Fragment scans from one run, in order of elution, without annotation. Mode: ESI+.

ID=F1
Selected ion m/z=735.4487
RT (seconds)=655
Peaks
MZ=124.9995; relInt=129
MZ=148.9432; relInt=125
MZ=184.0752; relInt=999
MZ=185.0699; relInt=122
MZ=229.1358; relInt=142
MZ=283.2624; relInt=138
MZ=286.3064; relInt=118
MZ=337.1576; relInt=118
MZ=455.3570; relInt=140
MZ=509.3398; relInt=122
MZ=563.5109; relInt=176
MZ=619.5212; relInt=305
MZ=690.4454; relInt=116
MZ=735.4407; relInt=819

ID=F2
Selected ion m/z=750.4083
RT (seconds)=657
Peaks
MZ=85.1088; relInt=40
MZ=87.0508; relInt=57
MZ=88.0496; relInt=54
MZ=184.0760; relInt=66
MZ=273.2252; relInt=40
MZ=578.1168; relInt=41
MZ=605.5473; relInt=62
MZ=709.3815; relInt=999
MZ=710.3849; relInt=550
MZ=710.4810; relInt=38
MZ=711.3798; relInt=678
MZ=711.6752; relInt=40
MZ=712.3838; relInt=165
MZ=747.5176; relInt=56

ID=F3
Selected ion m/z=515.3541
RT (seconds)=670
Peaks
MZ=105.0676; relInt=123
MZ=144.1028; relInt=116
MZ=151.0032; relInt=130
MZ=212.2426; relInt=170
MZ=253.1382; relInt=152
MZ=256.2535; relInt=116
MZ=318.7937; relInt=127
MZ=363.7929; relInt=118
MZ=426.7945; relInt=116
MZ=441.2595; relInt=159
MZ=469.3653; relInt=159
MZ=470.3272; relInt=130
MZ=513.4954; relInt=143
MZ=515.3522; relInt=999

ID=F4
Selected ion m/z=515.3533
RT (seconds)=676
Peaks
MZ=137.1351; relInt=133
MZ=209.1202; relInt=129
MZ=218.9168; relInt=120
MZ=251.1995; relInt=135
MZ=265.2887; relInt=173
MZ=283.2591; relInt=129
MZ=283.2925; relInt=113
MZ=289.1865; relInt=140
MZ=363.7889; relInt=182
MZ=412.2805; relInt=124
MZ=469.3211; relInt=113
MZ=512.5262; relInt=235
MZ=513.5233; relInt=173
MZ=515.3517; relInt=999

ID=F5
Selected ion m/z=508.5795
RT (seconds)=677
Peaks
MZ=111.0803; relInt=61
MZ=144.1383; relInt=51
MZ=228.2306; relInt=141
MZ=248.9301; relInt=54
MZ=254.2485; relInt=60
MZ=256.2601; relInt=85
MZ=256.2980; relInt=78
MZ=270.3122; relInt=112
MZ=273.1227; relInt=52
MZ=282.3241; relInt=68
MZ=378.1709; relInt=56
MZ=465.5221; relInt=54
MZ=492.5450; relInt=61
MZ=508.5782; relInt=999

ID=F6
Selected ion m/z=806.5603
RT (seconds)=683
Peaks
MZ=86.0963; relInt=138
MZ=109.0970; relInt=133
MZ=128.0745; relInt=142
MZ=133.1058; relInt=160
MZ=146.9831; relInt=224
MZ=184.0737; relInt=999
MZ=185.0816; relInt=124
MZ=263.2406; relInt=124
MZ=319.2020; relInt=149
MZ=333.1776; relInt=131
MZ=625.5239; relInt=131
MZ=627.5170; relInt=146
MZ=749.5069; relInt=258
MZ=806.5591; relInt=200

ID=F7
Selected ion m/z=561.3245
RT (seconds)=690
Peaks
MZ=116.0688; relInt=137
MZ=233.0159; relInt=141
MZ=242.2802; relInt=139
MZ=282.2759; relInt=206
MZ=312.3205; relInt=146
MZ=426.9782; relInt=141
MZ=457.2879; relInt=190
MZ=502.1700; relInt=148
MZ=507.3505; relInt=144
MZ=516.3127; relInt=197
MZ=559.1271; relInt=167
MZ=559.3799; relInt=709
MZ=559.5115; relInt=978
MZ=561.3206; relInt=999

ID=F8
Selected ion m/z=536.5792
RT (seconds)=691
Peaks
MZ=107.9706; relInt=87
MZ=256.2580; relInt=79
MZ=264.2694; relInt=103
MZ=270.3133; relInt=86
MZ=281.2966; relInt=90
MZ=282.2802; relInt=662
MZ=283.2845; relInt=165
MZ=299.3107; relInt=233
MZ=318.7988; relInt=79
MZ=381.7988; relInt=86
MZ=492.5509; relInt=191
MZ=495.5606; relInt=79
MZ=534.5626; relInt=121
MZ=536.5776; relInt=999

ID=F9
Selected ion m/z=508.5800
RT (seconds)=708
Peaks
MZ=85.1030; relInt=45
MZ=144.0784; relInt=41
MZ=254.2788; relInt=95
MZ=265.0231; relInt=42
MZ=268.2999; relInt=43
MZ=279.1673; relInt=43
MZ=312.3238; relInt=41
MZ=334.4041; relInt=43
MZ=340.3518; relInt=46
MZ=436.4941; relInt=54
MZ=455.0813; relInt=43
MZ=492.5013; relInt=44
MZ=492.5597; relInt=44
MZ=508.5801; relInt=999

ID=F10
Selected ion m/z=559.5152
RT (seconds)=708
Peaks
MZ=95.0878; relInt=212
MZ=193.0533; relInt=153
MZ=213.1145; relInt=153
MZ=242.9322; relInt=165
MZ=283.1470; relInt=185
MZ=312.1938; relInt=167
MZ=425.3120; relInt=159
MZ=431.2605; relInt=188
MZ=431.9915; relInt=144
MZ=457.1449; relInt=147
MZ=513.4083; relInt=150
MZ=515.3210; relInt=291
MZ=557.5767; relInt=147
MZ=559.5109; relInt=999

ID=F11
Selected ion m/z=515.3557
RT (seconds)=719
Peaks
MZ=90.0189; relInt=80
MZ=109.1023; relInt=87
MZ=241.2658; relInt=100
MZ=256.2623; relInt=98
MZ=283.2599; relInt=180
MZ=300.2949; relInt=90
MZ=307.1192; relInt=87
MZ=320.7914; relInt=93
MZ=427.7970; relInt=85
MZ=469.3073; relInt=93
MZ=473.2751; relInt=87
MZ=512.4972; relInt=102
MZ=513.5105; relInt=263
MZ=515.3522; relInt=999

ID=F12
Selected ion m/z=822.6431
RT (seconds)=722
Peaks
MZ=87.0450; relInt=91
MZ=101.0957; relInt=86
MZ=104.1078; relInt=81
MZ=215.1625; relInt=73
MZ=252.2876; relInt=65
MZ=262.1768; relInt=75
MZ=300.9904; relInt=64
MZ=385.9025; relInt=61
MZ=457.9914; relInt=61
MZ=559.4985; relInt=77
MZ=604.9800; relInt=87
MZ=704.6844; relInt=78
MZ=820.1390; relInt=64
MZ=822.6430; relInt=999

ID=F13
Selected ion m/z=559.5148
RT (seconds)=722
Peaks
MZ=89.0651; relInt=233
MZ=146.9102; relInt=284
MZ=148.9823; relInt=258
MZ=175.0156; relInt=224
MZ=226.1131; relInt=195
MZ=349.2623; relInt=254
MZ=457.2734; relInt=233
MZ=499.2299; relInt=267
MZ=515.3193; relInt=707
MZ=516.3322; relInt=195
MZ=557.3658; relInt=478
MZ=557.4457; relInt=444
MZ=557.5958; relInt=262
MZ=559.5193; relInt=999

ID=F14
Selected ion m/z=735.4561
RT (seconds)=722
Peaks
MZ=120.9657; relInt=226
MZ=127.1423; relInt=107
MZ=164.0087; relInt=196
MZ=184.0741; relInt=348
MZ=185.0701; relInt=141
MZ=340.3741; relInt=115
MZ=397.0603; relInt=109
MZ=536.9818; relInt=117
MZ=597.4745; relInt=143
MZ=598.4802; relInt=109
MZ=619.5233; relInt=113
MZ=667.0390; relInt=126
MZ=689.2350; relInt=137
MZ=735.4458; relInt=999

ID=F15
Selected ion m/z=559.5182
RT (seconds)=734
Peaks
MZ=188.0275; relInt=104
MZ=219.0618; relInt=102
MZ=241.1026; relInt=89
MZ=306.2704; relInt=87
MZ=330.8492; relInt=104
MZ=353.2202; relInt=124
MZ=415.2364; relInt=102
MZ=457.2759; relInt=173
MZ=480.5733; relInt=114
MZ=505.7644; relInt=112
MZ=515.3229; relInt=85
MZ=517.3187; relInt=134
MZ=556.5988; relInt=87
MZ=559.5167; relInt=999

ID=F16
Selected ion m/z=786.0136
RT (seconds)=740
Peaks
MZ=86.0946; relInt=208
MZ=87.0489; relInt=146
MZ=96.9248; relInt=136
MZ=123.0938; relInt=166
MZ=184.0738; relInt=999
MZ=185.0777; relInt=166
MZ=204.1233; relInt=139
MZ=291.8842; relInt=130
MZ=529.4141; relInt=139
MZ=649.5058; relInt=169
MZ=651.9559; relInt=141
MZ=726.5515; relInt=208
MZ=782.5643; relInt=148
MZ=783.5769; relInt=148

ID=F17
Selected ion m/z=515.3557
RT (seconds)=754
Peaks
MZ=95.0842; relInt=132
MZ=158.9660; relInt=137
MZ=256.2610; relInt=234
MZ=261.7911; relInt=140
MZ=280.2650; relInt=132
MZ=283.2681; relInt=137
MZ=284.2760; relInt=135
MZ=318.8006; relInt=128
MZ=337.8014; relInt=156
MZ=381.7983; relInt=140
MZ=469.3112; relInt=299
MZ=497.2341; relInt=166
MZ=512.5126; relInt=219
MZ=515.3584; relInt=999

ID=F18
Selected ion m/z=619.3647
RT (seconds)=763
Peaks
MZ=70.0536; relInt=218
MZ=90.9095; relInt=136
MZ=111.0073; relInt=179
MZ=184.9112; relInt=172
MZ=264.2626; relInt=151
MZ=289.9451; relInt=143
MZ=354.9292; relInt=149
MZ=497.4919; relInt=138
MZ=520.6104; relInt=131
MZ=529.3642; relInt=125
MZ=573.3650; relInt=202
MZ=594.9229; relInt=128
MZ=616.5826; relInt=346
MZ=619.3665; relInt=999

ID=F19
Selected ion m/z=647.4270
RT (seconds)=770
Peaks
MZ=135.1199; relInt=116
MZ=242.2979; relInt=129
MZ=252.2696; relInt=111
MZ=264.2695; relInt=999
MZ=265.2724; relInt=192
MZ=282.2819; relInt=143
MZ=283.2769; relInt=106
MZ=324.3219; relInt=95
MZ=422.4929; relInt=100
MZ=587.5699; relInt=92
MZ=611.4028; relInt=116
MZ=631.6212; relInt=87
MZ=645.6312; relInt=142
MZ=647.4332; relInt=206

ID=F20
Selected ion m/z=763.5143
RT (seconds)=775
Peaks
MZ=54.0438; relInt=120
MZ=98.0706; relInt=130
MZ=101.0725; relInt=999
MZ=115.0791; relInt=122
MZ=184.0733; relInt=279
MZ=185.0782; relInt=205
MZ=231.1712; relInt=120
MZ=255.1557; relInt=135
MZ=409.2645; relInt=130
MZ=439.2201; relInt=122
MZ=443.4231; relInt=155
MZ=479.2291; relInt=122
MZ=509.1913; relInt=116
MZ=761.4897; relInt=263

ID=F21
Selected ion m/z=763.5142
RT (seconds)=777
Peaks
MZ=87.0506; relInt=177
MZ=92.0766; relInt=209
MZ=101.0745; relInt=630
MZ=102.1256; relInt=163
MZ=120.9701; relInt=174
MZ=184.0735; relInt=999
MZ=185.0780; relInt=340
MZ=186.0759; relInt=183
MZ=200.9601; relInt=183
MZ=211.0910; relInt=160
MZ=220.9626; relInt=195
MZ=341.1813; relInt=186
MZ=760.4857; relInt=241
MZ=763.5028; relInt=171

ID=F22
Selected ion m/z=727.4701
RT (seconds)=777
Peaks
MZ=87.0469; relInt=57
MZ=134.1187; relInt=61
MZ=145.0896; relInt=56
MZ=184.0979; relInt=58
MZ=591.4955; relInt=104
MZ=592.4882; relInt=67
MZ=660.5859; relInt=64
MZ=685.4361; relInt=999
MZ=686.4352; relInt=439
MZ=687.4409; relInt=213
MZ=687.5712; relInt=60
MZ=703.4238; relInt=74
MZ=725.5510; relInt=90
MZ=727.4749; relInt=71

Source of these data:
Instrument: maXis
Preparation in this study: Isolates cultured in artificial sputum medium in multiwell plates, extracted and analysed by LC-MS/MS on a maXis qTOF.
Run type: pooled QC
Study: CF Strains ASM Media
